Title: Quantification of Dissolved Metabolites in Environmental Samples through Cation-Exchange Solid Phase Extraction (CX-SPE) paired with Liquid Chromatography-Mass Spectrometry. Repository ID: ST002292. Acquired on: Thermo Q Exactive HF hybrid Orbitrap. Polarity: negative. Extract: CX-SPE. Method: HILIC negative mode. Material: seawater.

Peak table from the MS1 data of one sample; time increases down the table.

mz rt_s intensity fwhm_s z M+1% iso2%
156.056 401 3.8e4 9 - - -
179.057 401 3.6e4 6 - - -
115.029 402 4.5e4 9 - - -
411.091 402 1.6e5 14 - - -
227.123 402 5.9e4 23 - - -
61.036 402 5.6e4 38 - - -
134.894 402 4.0e4 27 - - -
243.088 402 3.9e4 47 - - -
94.963 402 3.8e4 13 - - -
221.984 403 2.3e5 12 - - -
61.027 403 7.3e4 49 - - -
373.968 403 7.3e4 11 - - -
261.977 403 6.9e4 10 - - -
284.980 403 5.5e4 13 - - -
281.249 404 6.9e4 7 - - -
389.046 404 6.6e4 11 - - -
136.039 404 6.3e4 9 - - -
61.004 404 4.0e4 10 - - -
79.956 405 2.3e5 62 - - -
258.921 405 3.5e4 4 - - -
188.004 406 1.5e5 12 - - -
100.003 406 4.5e4 21 - - -
122.975 407 1.9e5 89 - - -
125.899 407 4.7e4 22 - - -
258.045 407 3.9e4 9 - - -
265.148 408 5.2e4 37 - - -
167.053 409 1.3e5 10 - - -
199.097 409 6.0e4 78 - - -
150.030 409 3.5e4 26 - - -
131.009 411 5.6e4 11 - - -
157.086 411 4.0e4 19 - - -
225.077 411 3.7e4 58 - - -
182.993 412 2.2e5 12 - - -
88.003 412 4.4e4 50 - - -
154.087 413 9.6e4 44 - - -
204.089 413 3.7e4 8 - - -
215.082 414 3.6e4 8 - - -
167.053 415 1.5e5 8 - - -
119.034 415 1.3e5 33 - - -
143.034 415 9.0e4 5 - - -
215.129 415 8.9e4 15 - - -
183.495 415 5.2e4 11 - - -
92.032 415 3.9e4 13 - - -
88.987 415 3.7e4 52 - - -
130.086 416 3.8e4 8 - - -
184.001 416 3.6e4 9 - - -
156.056 417 4.8e4 18 - - -
147.029 417 4.5e4 19 - - -
230.105 417 4.1e4 8 - - -
161.045 417 2.3e5 16 - - -
122.035 417 1.9e5 7 - - -
66.009 417 1.8e5 10 - - -
95.024 417 1.6e5 8 - - -
175.062 417 1.5e5 5 - - -
135.067 417 1.4e5 7 - - -
97.040 417 1.3e5 22 - - -
108.056 417 1.2e5 7 - - -
162.078 417 1.1e5 17 - - -
116.024 417 9.9e4 8 - - -
123.067 417 8.9e4 7 - - -
89.013 417 7.5e4 7 - - -
104.024 417 7.0e4 11 - - -
210.078 417 6.9e4 18 - - -
109.051 417 6.2e4 6 - - -
158.046 417 5.6e4 9 - - -
138.030 417 5.5e4 10 - - -
94.040 417 4.6e4 7 - - -
120.019 417 4.3e4 7 - - -
158.072 417 3.7e4 10 - - -
142.040 417 3.6e4 14 - - -
137.046 417 3.5e4 6 - - -
93.045 417 3.5e4 26 - - -
133.051 418 2.3e5 10 - - -
108.019 418 1.4e5 8 - - -
141.000 418 1.3e5 75 - - -
69.008 418 9.2e4 9 - - -
76.987 418 7.9e4 8 - - -
139.014 418 6.7e4 12 - - -
135.030 418 5.6e4 9 - - -
188.057 418 4.5e4 13 - - -
258.922 419 3.5e4 13 - - -
197.999 420 2.3e5 9 2 20 -
136.991 420 9.5e4 106 - - -
157.011 420 4.2e4 16 - - -
84.044 420 3.7e4 20 - - -
141.000 421 1.3e5 8 - - -
110.071 421 8.2e4 58 - - -
420.170 421 7.5e4 25 - - -
378.146 421 6.3e4 23 - - -
285.271 421 3.8e4 12 - - -
156.066 422 6.8e4 109 - - -
227.118 422 6.1e4 60 - - -
94.004 422 3.6e4 8 - - -
164.035 423 1.1e5 36 - - -
87.019 423 4.1e4 51 - - -
167.053 424 1.5e5 5 - - -
203.093 424 4.7e4 24 - - -
140.009 424 3.7e4 14 - - -
61.002 425 2.3e5 8 - - -
61.017 425 1.0e5 10 - - -
